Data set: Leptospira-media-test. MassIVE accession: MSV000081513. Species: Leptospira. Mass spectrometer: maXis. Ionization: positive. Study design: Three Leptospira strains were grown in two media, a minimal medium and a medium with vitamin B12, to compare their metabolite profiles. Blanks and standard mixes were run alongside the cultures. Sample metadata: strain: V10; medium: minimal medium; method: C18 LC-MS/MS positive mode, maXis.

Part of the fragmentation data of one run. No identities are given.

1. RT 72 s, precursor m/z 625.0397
strong [>20%]: 622.029
weak [<20%]: 623.033, 540.006, 477.991, 558.017

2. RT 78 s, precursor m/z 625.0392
strong [>20%]: 622.029
weak [<20%]: 623.032, 540.007, 477.991, 558.018

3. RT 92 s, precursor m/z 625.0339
strong [>20%]: 622.029
weak [<20%]: 623.032, 540.007, 477.990, 558.018, 475.997

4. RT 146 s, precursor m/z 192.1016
strong [>20%]: 192.102, 150.090, 134.058, 149.082
weak [<20%]: 108.078, 107.071, 174.091, 106.062, 135.043, 181.071

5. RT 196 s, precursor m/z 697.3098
strong [>20%]: 697.308
weak [<20%]: 323.135, 635.307, 295.140, 636.310, 653.322, 669.309, 625.322, 241.125, 207.065

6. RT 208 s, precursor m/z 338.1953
strong [>20%]: 251.079, 207.055, 233.072, 315.159, 196.087, 181.042, 293.150, 321.121, 313.205, 315.658

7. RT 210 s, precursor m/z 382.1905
strong [>20%]: 382.189, 99.040, 379.683
weak [<20%]: 349.182, 331.219, 347.166, 379.180, 277.097, 380.183, 375.204

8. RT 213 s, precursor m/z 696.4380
strong [>20%]: 133.085, 177.113, 89.057, 679.415, 696.433
weak [<20%]: 207.064, 221.140, 667.153, 87.039, 178.117

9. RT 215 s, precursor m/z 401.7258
strong [>20%]: 347.170, 133.084, 251.085, 89.058, 349.184, 379.177, 393.212, 391.195, 115.957, 233.068

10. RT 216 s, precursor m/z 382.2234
strong [>20%]: 331.221, 233.070, 359.184, 133.086, 277.097, 207.055, 163.030, 251.081, 89.058, 240.112

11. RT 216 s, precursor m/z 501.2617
strong [>20%]: 501.260, 498.249, 498.752
weak [<20%]: 133.085, 89.058, 476.247, 499.251, 261.134, 393.212, 331.176

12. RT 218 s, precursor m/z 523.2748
strong [>20%]: 523.275, 520.265, 520.766
weak [<20%]: 521.266, 89.056, 349.182, 498.258, 305.159, 133.083, 177.112

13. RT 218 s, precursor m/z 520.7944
strong [>20%]: 498.253, 89.055, 133.084, 393.209, 349.180, 261.130, 305.158, 394.219, 437.239, 498.755

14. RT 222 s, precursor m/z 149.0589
strong [>20%]: 105.032, 95.046, 77.036
weak [<20%]: 149.059, 106.035, 96.050

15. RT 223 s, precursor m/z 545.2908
strong [>20%]: 545.286, 133.085, 542.278, 337.107, 89.056
weak [<20%]: 542.783, 393.208, 155.068, 261.131, 543.274

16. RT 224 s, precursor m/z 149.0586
strong [>20%]: 105.032, 95.047
weak [<20%]: 77.036, 149.055, 106.045

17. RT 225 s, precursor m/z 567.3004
strong [>20%]: 567.298, 564.291, 564.793
weak [<20%]: 133.085, 565.293, 437.243, 89.057, 393.209, 349.189, 305.157

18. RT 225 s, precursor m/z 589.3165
strong [>20%]: 589.312, 586.303, 586.807
weak [<20%]: 587.306, 133.084, 349.185, 89.057, 217.104, 261.133, 393.210

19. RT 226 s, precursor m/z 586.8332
strong [>20%]: 133.085, 393.209, 437.235, 349.185, 89.057, 261.134, 177.112, 564.288, 481.268, 305.159

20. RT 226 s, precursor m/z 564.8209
strong [>20%]: 133.084, 89.057, 177.111, 111.042, 87.042, 155.068
weak [<20%]: 243.123, 393.209, 437.235, 239.153

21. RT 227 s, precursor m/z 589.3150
strong [>20%]: 589.313, 586.303, 586.805
weak [<20%]: 133.084, 393.212, 587.303, 89.057, 437.237, 177.113, 305.159

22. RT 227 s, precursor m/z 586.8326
strong [>20%]: 133.085, 89.057, 437.232, 393.208, 177.112, 305.159, 558.017, 349.187, 261.130, 155.067

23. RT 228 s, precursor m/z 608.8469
strong [>20%]: 133.084, 437.237, 89.057, 393.213, 349.182, 305.158, 177.112, 481.264, 261.129, 586.295

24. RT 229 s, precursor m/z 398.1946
strong [>20%]: 257.176
weak [<20%]: 226.181, 95.083, 258.177, 208.168, 155.009, 183.141, 81.067, 201.149, 259.183

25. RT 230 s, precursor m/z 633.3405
strong [>20%]: 633.339, 630.330
weak [<20%]: 630.832, 631.329, 133.084, 89.057, 437.236, 631.835, 305.158, 261.134

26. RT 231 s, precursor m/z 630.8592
strong [>20%]: 133.085, 89.056, 437.237, 393.208, 481.263, 177.112, 349.183, 305.158, 608.318, 261.130

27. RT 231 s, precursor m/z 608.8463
strong [>20%]: 133.084, 89.057, 177.110
weak [<20%]: 87.041, 111.043, 134.088, 155.068, 349.185, 481.261, 437.230

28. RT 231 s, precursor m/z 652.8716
strong [>20%]: 133.085, 89.058, 349.186, 177.111, 525.291, 437.241, 287.147, 305.158, 481.258, 155.070

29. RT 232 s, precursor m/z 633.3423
strong [>20%]: 633.337, 630.327, 133.085
weak [<20%]: 630.832, 631.333, 89.057, 177.111, 87.042, 393.211, 349.182

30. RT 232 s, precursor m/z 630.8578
strong [>20%]: 133.085, 89.057, 177.112
weak [<20%]: 305.158, 349.180, 393.213, 155.071, 525.286, 481.265, 437.233

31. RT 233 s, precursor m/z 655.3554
strong [>20%]: 655.351, 652.344
weak [<20%]: 652.843, 133.083, 653.344, 89.056, 437.236, 481.262, 177.111, 393.210

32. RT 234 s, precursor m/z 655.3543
strong [>20%]: 655.351, 652.343
weak [<20%]: 133.085, 652.843, 653.343, 89.057, 177.111, 437.236, 481.268, 393.208

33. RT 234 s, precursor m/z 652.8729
strong [>20%]: 133.085, 89.057, 177.113, 481.264, 349.185
weak [<20%]: 437.236, 525.286, 87.041, 393.216, 155.068

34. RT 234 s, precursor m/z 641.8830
strong [>20%]: 333.065, 133.084, 89.056
weak [<20%]: 602.022, 334.070, 437.234, 640.327, 177.111, 393.213, 481.258

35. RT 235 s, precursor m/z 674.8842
strong [>20%]: 133.084, 89.057, 481.261, 437.238, 177.111, 305.159, 393.213, 349.184, 261.132, 525.288

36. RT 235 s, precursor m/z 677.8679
strong [>20%]: 677.866, 674.856, 674.356
weak [<20%]: 675.357, 133.083, 437.238, 481.264, 89.057, 349.183, 177.111

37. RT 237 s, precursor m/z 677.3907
strong [>20%]: 133.085, 674.357, 89.056, 177.112, 674.853, 87.041, 675.364
weak [<20%]: 481.265, 393.207, 287.153

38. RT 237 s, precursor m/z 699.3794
strong [>20%]: 699.377, 696.369
weak [<20%]: 696.871, 133.085, 697.369, 89.057, 481.265, 437.236, 697.872, 177.111

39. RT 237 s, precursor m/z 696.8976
strong [>20%]: 133.085, 177.111, 481.261, 393.211, 89.057, 349.187, 437.236
weak [<20%]: 525.283, 305.155, 261.134

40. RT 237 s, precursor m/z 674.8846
strong [>20%]: 133.085, 89.056, 87.041, 177.111
weak [<20%]: 437.237, 111.042, 243.121, 287.151, 375.200, 113.057

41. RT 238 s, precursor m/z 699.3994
strong [>20%]: 133.084, 696.368, 89.057, 696.870, 697.371, 177.113, 481.263, 437.235
weak [<20%]: 525.284, 349.184

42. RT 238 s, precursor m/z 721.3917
strong [>20%]: 721.390, 718.383
weak [<20%]: 718.882, 133.084, 719.384, 89.056, 437.236, 177.112, 481.265, 525.286

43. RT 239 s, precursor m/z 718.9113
strong [>20%]: 133.084, 177.112, 481.264, 437.240, 89.057, 393.210, 349.184, 525.291
weak [<20%]: 305.158, 438.245

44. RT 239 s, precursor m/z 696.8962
strong [>20%]: 133.084, 89.057, 177.112
weak [<20%]: 525.296, 175.099, 137.058, 331.173, 243.123, 87.041, 111.043

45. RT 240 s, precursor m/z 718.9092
strong [>20%]: 133.085, 89.057, 177.113, 481.263, 393.210
weak [<20%]: 437.239, 569.311, 525.292, 87.042, 287.152

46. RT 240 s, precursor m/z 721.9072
strong [>20%]: 133.084, 718.888, 718.382, 177.111, 89.056, 481.266, 349.183
weak [<20%]: 393.213, 719.381, 113.058

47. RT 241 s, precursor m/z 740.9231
strong [>20%]: 133.085, 89.057, 177.111, 481.265, 393.212, 437.236, 525.291
weak [<20%]: 349.186, 305.158, 569.319

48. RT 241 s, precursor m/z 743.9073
strong [>20%]: 743.904, 740.897, 740.394
weak [<20%]: 133.085, 741.398, 89.058, 177.111, 525.287, 437.237, 481.265

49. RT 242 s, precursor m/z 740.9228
strong [>20%]: 133.085, 89.057, 177.111, 437.242, 393.214
weak [<20%]: 481.262, 525.291, 349.188, 305.157, 287.151

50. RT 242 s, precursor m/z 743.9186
strong [>20%]: 133.084, 89.058, 740.893, 177.112, 740.392, 741.402, 717.338, 481.263
weak [<20%]: 175.098, 525.290

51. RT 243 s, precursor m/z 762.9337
strong [>20%]: 133.084, 177.111, 89.056, 349.188, 437.237, 569.316, 393.208, 525.286, 481.265
weak [<20%]: 87.041

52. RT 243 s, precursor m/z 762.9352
strong [>20%]: 133.082, 177.113, 393.212, 437.241, 89.053
weak [<20%]: 111.046, 613.337, 199.096, 305.156, 283.175

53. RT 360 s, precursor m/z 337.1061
strong [>20%]: 337.106, 103.073
weak [<20%]: 87.043, 175.135, 119.067, 331.220, 101.092

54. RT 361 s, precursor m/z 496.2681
strong [>20%]: 311.260, 312.262
weak [<20%]: 173.022, 155.011, 324.256, 88.037, 237.224, 188.107, 121.100, 98.983

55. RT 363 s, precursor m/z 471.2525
strong [>20%]: 447.183, 431.218, 311.259, 448.187
weak [<20%]: 465.193, 432.219, 308.945, 228.980, 429.171, 413.209

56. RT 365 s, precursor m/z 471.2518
strong [>20%]: 431.218, 447.184, 311.258
weak [<20%]: 195.002, 432.221, 413.204, 448.189, 465.192, 351.251, 120.964

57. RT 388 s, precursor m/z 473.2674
strong [>20%]: 433.236, 313.276
weak [<20%]: 195.004, 434.234, 415.225, 449.201, 176.988, 120.963, 299.252, 353.270

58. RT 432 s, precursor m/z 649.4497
strong [>20%]: 649.446

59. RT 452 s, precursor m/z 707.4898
strong [>20%]: 707.490
weak [<20%]: 133.084

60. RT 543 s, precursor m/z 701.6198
strong [>20%]: 384.329, 401.354, 665.597, 385.331
weak [<20%]: 666.599, 402.357, 699.474, 355.299, 699.975, 386.334

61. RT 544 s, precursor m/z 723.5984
strong [>20%]: 723.601

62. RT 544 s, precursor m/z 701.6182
strong [>20%]: 384.327, 401.355, 665.599, 385.331
weak [<20%]: 666.601, 402.358, 355.302, 699.477, 386.333, 117.068

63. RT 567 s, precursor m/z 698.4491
strong [>20%]: 698.452, 384.328
weak [<20%]: 401.356, 87.042, 675.437, 675.958, 417.248, 385.330, 203.132, 665.585

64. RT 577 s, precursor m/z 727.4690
strong [>20%]: 727.468
weak [<20%]: 591.375, 704.490

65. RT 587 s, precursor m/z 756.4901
strong [>20%]: 756.491
weak [<20%]: 87.041, 475.287, 533.330, 591.369, 754.011, 417.256, 649.411, 707.468

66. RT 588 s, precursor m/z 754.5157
strong [>20%]: 359.210, 733.992, 87.043

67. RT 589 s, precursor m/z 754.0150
strong [>20%]: 87.039, 475.290, 117.091, 157.118, 261.170, 533.330, 417.243, 707.458

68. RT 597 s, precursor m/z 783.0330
strong [>20%]: 87.043, 475.289, 649.406, 707.455, 591.380, 417.248, 117.090, 175.131, 533.331, 190.901

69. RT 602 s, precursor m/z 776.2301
strong [>20%]: 355.071, 299.063, 223.063, 359.028, 371.104, 356.070, 429.087, 357.069, 285.010, 300.064

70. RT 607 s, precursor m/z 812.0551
strong [>20%]: 649.411, 591.373, 87.042, 812.061, 475.294, 791.539, 157.120, 417.256, 707.440, 766.496

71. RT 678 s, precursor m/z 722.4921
strong [>20%]: 607.390, 551.329, 663.454, 685.436, 495.269, 664.460, 608.395, 552.333, 496.274
weak [<20%]: 665.456

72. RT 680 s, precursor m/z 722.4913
strong [>20%]: 607.391, 551.331, 685.438, 663.453, 495.268, 608.397, 664.455, 552.333, 496.273
weak [<20%]: 686.441
